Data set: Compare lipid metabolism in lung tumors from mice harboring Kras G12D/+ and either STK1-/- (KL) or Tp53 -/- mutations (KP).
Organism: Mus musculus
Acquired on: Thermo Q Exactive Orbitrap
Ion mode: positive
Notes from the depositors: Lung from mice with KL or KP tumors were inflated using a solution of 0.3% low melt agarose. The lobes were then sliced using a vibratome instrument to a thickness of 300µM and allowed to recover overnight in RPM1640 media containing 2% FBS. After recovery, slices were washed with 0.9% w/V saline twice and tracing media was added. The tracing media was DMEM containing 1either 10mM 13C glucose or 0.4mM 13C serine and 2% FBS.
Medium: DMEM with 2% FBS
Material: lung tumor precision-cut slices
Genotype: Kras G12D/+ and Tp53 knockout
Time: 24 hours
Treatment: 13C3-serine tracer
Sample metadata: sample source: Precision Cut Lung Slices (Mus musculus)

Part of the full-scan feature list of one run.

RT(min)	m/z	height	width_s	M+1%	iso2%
11.80	1455.063	1.7e6	6	-	-
11.80	862.785	1.4e6	5	80	-
11.80	689.567	1.2e6	3	-	-
11.80	840.591	1.1e6	4	-	-
11.80	804.574	1.1e6	5	-	-
11.80	816.540	9.3e5	3	-	-
11.80	531.462	8.2e5	4	-	-
11.81	906.791	3.8e6	6	-	-
11.81	816.574	2.9e6	10	-	-
11.81	859.588	2.1e6	12	-	-
11.81	844.587	1.9e6	12	-	-
11.81	752.522	1.9e6	6	72	-
11.81	714.619	1.4e6	5	-	-
11.81	715.622	1.1e6	6	-	-
11.82	904.815	7.0e6	7	39	22
11.82	768.553	3.5e6	4	-	-
11.82	762.601	3.4e6	4	-	-
11.82	846.754	3.2e6	4	58	-
11.82	1512.100	3.0e6	4	-	-
11.82	815.685	2.1e6	5	-	-
11.82	950.817	2.0e6	6	74	-
11.82	704.559	2.0e6	6	-	-
11.82	1597.126	1.9e6	3	-	-
11.82	837.547	1.8e6	3	-	-
11.82	865.795	1.7e6	7	-	-
11.82	693.516	1.5e6	5	-	-
11.82	833.637	1.3e6	4	-	-
11.82	886.786	1.0e6	8	-	-
11.83	828.551	6.0e6	3	48	-
11.83	742.574	3.8e6	4	43	-
11.83	920.770	3.0e6	5	72	-
11.83	748.585	2.4e6	4	39	-
11.83	506.493	2.1e6	4	-	-
11.83	947.788	1.5e6	8	-	-
11.83	814.574	3.5e6	4	60	-
11.83	1496.067	3.5e6	4	103	-
11.83	990.703	2.0e6	3	56	-
11.84	1526.115	7.9e6	4	98	47
11.84	1472.067	3.2e6	4	53	-
11.84	1570.083	2.6e6	3	110	-
11.84	1572.126	2.3e6	3	104	-
11.85	623.503	1.6e6	7	48	-
11.85	1528.039	1.0e6	3	111	-
11.85	861.659	1.0e6	3	-	-
11.86	1494.127	1.6e6	4	-	-
11.87	1450.073	8.4e5	7	-	-
11.88	734.511	1.5e6	7	-	-
11.88	1505.079	1.3e6	4	-	-
11.88	768.535	8.9e5	4	-	-
11.89	1472.107	6.1e6	5	87	-
11.90	816.591	2.0e6	6	-	-
11.90	1448.106	7.4e6	5	114	-
11.90	1480.068	1.6e6	10	137	-
11.90	1504.076	1.6e6	6	-	-
11.90	752.560	1.4e6	9	57	-
11.91	1504.035	2.8e6	5	114	-
11.91	1460.069	2.3e6	3	68	-
11.91	1549.137	1.8e6	5	-	-
11.91	1530.086	1.5e6	5	112	-
11.91	796.524	1.2e6	9	-	-
11.92	607.566	3.2e6	7	-	-
11.92	1462.028	1.4e6	4	105	-
11.93	1506.088	1.9e6	4	122	-
11.93	817.592	1.5e6	6	-	-
11.94	599.503	6.9e6	7	44	-
11.94	1450.118	6.7e6	7	72	-
11.94	762.504	2.9e6	5	-	-
11.94	648.496	2.8e6	6	-	-
11.94	842.626	2.1e6	6	-	-
11.95	710.512	6.1e6	5	45	-
11.95	772.528	5.0e6	8	61	-
11.95	1432.036	4.0e6	4	102	43
11.95	750.533	2.8e6	4	-	-
11.95	1488.042	2.3e6	4	87	-
11.95	1551.156	1.3e6	4	-	-
11.95	1448.066	1.3e6	9	81	-
11.95	925.805	1.2e6	7	-	-
11.96	766.574	5.9e6	4	57	-
11.96	575.503	5.2e6	6	47	-
11.96	883.604	1.2e6	5	-	-
11.96	728.560	1.1e6	5	-	-
11.97	793.592	8.0e6	6	33	-
11.97	754.574	2.7e6	5	49	-
11.97	1572.098	2.1e6	6	85	-
11.97	1530.051	2.0e6	5	73	-
11.97	1464.041	1.5e6	4	87	-
11.97	743.607	1.5e6	5	-	-
11.97	781.621	1.5e6	6	-	-
11.97	649.499	1.5e6	5	-	-
11.97	778.574	1.3e6	9	-	-
11.97	1505.135	7.0e6	6	49	-
11.97	1548.098	6.2e6	7	111	-
11.97	1529.134	3.8e6	6	-	-
11.97	738.505	2.1e6	5	46	-
11.97	1463.088	1.5e6	3	-	-
11.97	699.516	1.5e6	3	-	-
11.97	838.607	1.4e6	9	-	-
11.97	608.569	1.4e6	5	-	-
11.97	1641.165	1.2e6	4	72	-
11.97	867.595	1.2e6	8	-	-
